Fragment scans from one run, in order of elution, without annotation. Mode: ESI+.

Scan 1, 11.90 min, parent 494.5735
strong (>30%): 83.086 239.163 343.129
medium (5-30%): 159.084 353.323 445.258

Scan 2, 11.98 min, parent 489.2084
strong (>30%): 453.224
medium (5-30%): 85.102 165.053 195.102

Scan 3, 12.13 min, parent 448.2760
strong (>30%): 74.069 191.106
medium (5-30%): 71.086 73.064 86.103 133.081 149.025 150.025 150.054 192.111 307.193 369.291

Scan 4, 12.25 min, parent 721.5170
strong (>30%): 149.094 397.273 398.278 453.312 706.306
medium (5-30%): 587.291

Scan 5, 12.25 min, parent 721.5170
strong (>30%): 170.115 721.510
medium (5-30%): 494.257

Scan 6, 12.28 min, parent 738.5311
strong (>30%): 76.075
medium (5-30%): 135.083 197.115 489.194 680.275

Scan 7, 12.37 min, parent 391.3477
strong (>30%): 73.064 100.113 189.165
medium (5-30%): 72.089 350.238

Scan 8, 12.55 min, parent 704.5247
strong (>30%): 73.065 704.515
medium (5-30%): 71.085 89.057 270.318 364.077 687.485 687.603
weak (<5%): 653.966

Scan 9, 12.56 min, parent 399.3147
strong (>30%): 240.154 297.091

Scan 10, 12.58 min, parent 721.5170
strong (>30%): 397.276
medium (5-30%): 291.231 398.275 471.239

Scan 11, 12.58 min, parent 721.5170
strong (>30%): 397.278 471.225 472.236 649.436

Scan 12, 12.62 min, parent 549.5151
strong (>30%): 107.049 108.053 149.060
medium (5-30%): 86.107 121.063 141.162 150.061 163.109 167.071 179.031 420.353
weak (<5%): 219.169 294.174 357.248 437.198

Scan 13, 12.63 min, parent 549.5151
strong (>30%): 107.049 108.052 149.060 150.064 419.354 420.354 476.419
medium (5-30%): 151.064 167.070 168.071 169.192 251.142 279.157 421.363 475.416 532.480
weak (<5%): 533.309

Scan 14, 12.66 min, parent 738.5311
strong (>30%): 76.077
medium (5-30%): 135.088 202.115 364.451 489.194 492.813 511.225

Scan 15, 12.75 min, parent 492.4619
strong (>30%): 107.049
medium (5-30%): 71.085 135.084 151.113 163.113 235.098 335.278

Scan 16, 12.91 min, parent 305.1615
strong (>30%): 155.142
medium (5-30%): 245.114

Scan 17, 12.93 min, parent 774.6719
strong (>30%): 76.076
medium (5-30%): 85.067 113.055 183.103 203.127 209.112 663.524
weak (<5%): 184.106

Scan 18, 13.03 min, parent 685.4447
strong (>30%): 685.437
medium (5-30%): 81.068 89.060 115.021 239.084 570.397

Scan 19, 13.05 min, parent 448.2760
strong (>30%): 191.106 209.118 281.173
medium (5-30%): 73.064 87.045 89.058 133.084 167.034 173.089 249.142
weak (<5%): 85.101

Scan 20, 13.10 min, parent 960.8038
strong (>30%): 298.348 299.349
medium (5-30%): 101.059 419.218 670.380 886.673 942.792

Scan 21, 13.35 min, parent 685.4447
strong (>30%): 89.005 100.112 143.016 145.020 299.260 413.308 414.311 415.316

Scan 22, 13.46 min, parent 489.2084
strong (>30%): 489.204
medium (5-30%): 89.060 163.037

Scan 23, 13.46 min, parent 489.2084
strong (>30%): 489.202
medium (5-30%): 85.102 125.134 133.090 139.052 165.054 360.144 453.103 453.371
weak (<5%): 453.216

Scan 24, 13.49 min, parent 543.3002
strong (>30%): 543.295
medium (5-30%): 117.091 133.086 219.216 223.112 294.238 525.896 526.888

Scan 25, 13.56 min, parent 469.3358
strong (>30%): 89.060 107.951 133.084 314.874 357.145 364.943 385.172
medium (5-30%): 83.084

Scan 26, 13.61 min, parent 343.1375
strong (>30%): 174.017 240.229 300.289 301.291
medium (5-30%): 135.003 284.295

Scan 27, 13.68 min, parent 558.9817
strong (>30%): 186.995 228.984 268.999 269.031
medium (5-30%): 64.977 104.992 189.001 230.957 230.984 231.956 312.959 312.991 392.952 392.984 393.985 394.964 395.002 433.053 476.958 477.958 525.893 540.927

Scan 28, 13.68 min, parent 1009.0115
strong (>30%): 268.998 680.983
medium (5-30%): 104.992 135.003 186.996 228.986 433.002 434.975 474.983 515.004 516.984 517.009 556.273 597.009 598.990 639.001 639.034 762.990 763.982 785.411 804.015 844.991

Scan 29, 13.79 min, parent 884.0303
strong (>30%): 268.999 392.990 433.005 515.008 556.995
medium (5-30%): 186.996 228.984 351.002 434.010 474.993 516.010 597.011 638.999 679.017 680.010 761.019
weak (<5%): 104.993 270.003 516.981 680.982 721.005 843.023

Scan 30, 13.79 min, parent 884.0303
strong (>30%): 268.999 433.004 515.008 556.996 597.013 638.999 679.015 721.003 761.018 843.022
medium (5-30%): 186.995 434.009 474.993 516.014 680.020 762.021 803.008 844.024
weak (<5%): 228.983 351.004 352.006 598.010

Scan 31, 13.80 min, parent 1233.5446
strong (>30%): 268.998 515.009 721.002 843.016 844.021
medium (5-30%): 433.003 517.012 597.010 638.996 679.012 761.013 885.009 925.041 925.131 926.019 926.989 967.016 967.972 1007.036 1008.029 1089.026 1131.006

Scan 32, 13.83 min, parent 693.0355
strong (>30%): 186.991 228.980 268.996
medium (5-30%): 120.000 140.114 252.961 277.994 283.011 284.008 298.294 299.001 392.991 393.996 448.011 475.991

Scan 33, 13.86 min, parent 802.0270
strong (>30%): 228.983 268.997 392.989 433.003 474.993 515.008
medium (5-30%): 104.991 186.994 351.002 516.011 556.995 597.012
weak (<5%): 269.998 310.984 352.977 434.007 638.998 679.011 680.988 761.012 762.996

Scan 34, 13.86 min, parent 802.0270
strong (>30%): 268.997 392.988 433.004 474.992 515.007 556.996 597.010 638.999 721.003
medium (5-30%): 186.996 228.981 270.003 351.000 434.009 516.007 598.015 679.016 761.015 796.450
weak (<5%): 104.992 435.012 539.798

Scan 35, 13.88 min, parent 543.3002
strong (>30%): 543.294
medium (5-30%): 64.979 104.993 186.995 228.986 244.001 298.029 326.946 338.977 408.947 408.983
weak (<5%): 101.060 134.018 162.944

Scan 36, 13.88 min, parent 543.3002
strong (>30%): 104.991 228.983 268.997 298.023 392.984 433.001 490.951

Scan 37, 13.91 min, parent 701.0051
strong (>30%): 104.992 228.982 268.997 352.972 433.002
medium (5-30%): 64.977 186.996 187.033 187.996 188.969 229.987 270.001 392.988 393.997 394.960 434.976 474.994 476.969 556.993 558.971 639.989 640.965

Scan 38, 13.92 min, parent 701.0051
strong (>30%): 186.995 228.981 268.997
medium (5-30%): 104.992 108.001 270.001 392.988 433.005 434.978 474.998 475.996 490.971 515.001 516.004 516.997 557.002 557.999 559.003 598.986 638.996 640.995 680.987

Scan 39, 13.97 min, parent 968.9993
strong (>30%): 268.998 394.962 476.966 556.998 558.968 640.970 722.974
medium (5-30%): 228.985 312.959 351.000 352.978 392.994 433.002 434.977 474.986 515.007 559.968 723.972 762.994 804.975 857.914 889.961

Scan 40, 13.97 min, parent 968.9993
strong (>30%): 433.005 597.006 722.974 804.976 886.982 968.985
medium (5-30%): 268.994 392.998 394.960 434.010 447.992 638.983 640.978 678.998 767.147 805.815 856.489 888.956 908.988 928.006 928.973 940.989

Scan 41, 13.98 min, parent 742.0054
strong (>30%): 104.992 186.995 228.981 268.997 392.988 393.996 474.991
medium (5-30%): 188.971 230.957 352.974 394.989 433.002 434.981 516.981 556.994 558.966 559.970 598.983 599.978 640.008 640.969 722.981

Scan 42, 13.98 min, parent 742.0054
strong (>30%): 186.996 228.984 268.999
medium (5-30%): 270.000 310.981 392.988 395.941 433.005 434.984 474.990 515.009 556.994 558.005 598.990 599.983 640.005 640.968 641.010 680.985 700.998 722.985 728.181

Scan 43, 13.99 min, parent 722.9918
strong (>30%): 150.014 186.996 228.982 230.956 269.000 312.959 392.988 394.964 476.963
medium (5-30%): 64.978 105.995 230.987 270.000 270.972 352.973 434.047 434.979 515.044 558.975 640.965 682.969 683.956

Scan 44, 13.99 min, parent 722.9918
strong (>30%): 228.983 269.000 433.040 476.968 558.970 640.973
medium (5-30%): 104.988 269.031 270.000 312.957 314.017 352.005 352.971 392.986 394.963 433.998 474.992 477.968 515.048 516.986 556.978 557.997

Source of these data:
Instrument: 6560 Q-TOF LC/MS
Preparation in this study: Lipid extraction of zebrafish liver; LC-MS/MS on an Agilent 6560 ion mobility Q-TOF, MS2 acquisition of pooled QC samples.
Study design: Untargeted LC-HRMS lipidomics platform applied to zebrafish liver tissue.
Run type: pooled QC
Dataset: Lipidomics of zebrafish liver tissues
Repository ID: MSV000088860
